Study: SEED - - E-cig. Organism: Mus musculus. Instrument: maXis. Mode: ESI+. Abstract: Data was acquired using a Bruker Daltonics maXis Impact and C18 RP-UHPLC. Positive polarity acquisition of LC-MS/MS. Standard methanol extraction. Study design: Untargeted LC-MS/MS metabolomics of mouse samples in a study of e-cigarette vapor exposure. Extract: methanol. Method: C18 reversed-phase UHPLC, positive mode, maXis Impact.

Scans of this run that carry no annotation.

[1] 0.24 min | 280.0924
ions = [(164.931,100),(221.018,23),(186.913,11),(204.923,4),(104.108,4),(86.097,4),(222.023,3)]

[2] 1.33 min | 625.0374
ions = [(622.029,100),(623.032,17),(540.007,11),(477.991,4),(558.017,4),(393.972,2),(475.995,2)]

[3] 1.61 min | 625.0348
ions = [(622.029,100),(623.032,18),(540.006,11),(477.990,4),(558.017,4),(475.995,2),(393.971,2),(455.988,2)]

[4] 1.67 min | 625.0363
ions = [(622.029,100),(623.032,18),(540.006,11),(477.991,5),(558.017,4),(475.994,2),(393.971,2)]

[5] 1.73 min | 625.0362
ions = [(622.029,100),(623.032,18),(540.007,12),(477.990,5),(558.016,4),(475.993,3),(393.971,3),(455.988,2)]

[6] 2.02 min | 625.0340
ions = [(622.029,100),(623.032,18),(540.007,12),(477.990,5),(558.016,4),(475.994,3),(393.971,2),(413.978,2),(455.989,2)]

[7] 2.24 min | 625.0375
ions = [(622.029,100),(623.032,19),(540.006,11),(477.990,4),(558.018,4),(475.993,2),(393.970,2)]

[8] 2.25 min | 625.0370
ions = [(622.029,100),(623.032,17),(540.006,11),(558.016,4),(477.990,4),(393.971,2),(475.993,2),(455.988,2)]

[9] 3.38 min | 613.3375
ions = [(613.341,100)]

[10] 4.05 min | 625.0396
ions = [(622.029,100),(623.031,18),(540.006,11),(477.990,4),(558.017,4),(475.993,3),(393.971,2),(455.989,2)]

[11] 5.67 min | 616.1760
ions = [(616.177,100),(557.163,34),(540.005,21),(477.988,18),(475.995,14),(558.171,11),(455.984,11),(614.184,10),(413.977,9),(558.014,7)]

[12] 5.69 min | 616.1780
ions = [(616.176,100),(557.164,34),(540.003,21),(558.167,15),(477.990,11),(558.019,7),(455.988,5),(393.972,5),(475.991,5),(614.178,4)]

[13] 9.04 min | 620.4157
ions = [(540.006,100),(477.989,37),(558.017,34),(475.994,21),(455.988,19),(393.971,18),(415.973,14),(413.978,14),(541.009,12),(331.957,8)]

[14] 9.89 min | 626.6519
ions = [(623.032,100),(624.033,72),(541.007,14),(625.035,11),(190.904,7),(542.017,7),(476.997,6),(540.001,5),(622.025,5),(478.992,5)]

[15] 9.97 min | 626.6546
ions = [(623.032,100),(624.033,60),(541.009,19),(625.039,8),(542.010,7),(540.010,6),(477.993,6),(622.035,6),(559.019,6),(190.901,5)]

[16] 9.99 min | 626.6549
ions = [(623.032,100),(624.032,74),(541.011,14),(542.013,9),(190.903,7),(625.035,6),(559.018,5),(477.992,5),(415.977,4),(478.991,4)]

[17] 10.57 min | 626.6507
ions = [(623.033,100),(624.035,69),(541.009,15),(190.902,13),(540.003,10),(478.993,8),(625.038,8),(542.013,6),(559.013,6),(414.987,5)]

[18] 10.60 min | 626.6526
ions = [(623.032,100),(624.032,77),(190.903,16),(541.011,12),(559.017,8),(478.989,8),(625.046,7),(542.006,7),(456.988,5),(479.999,5)]
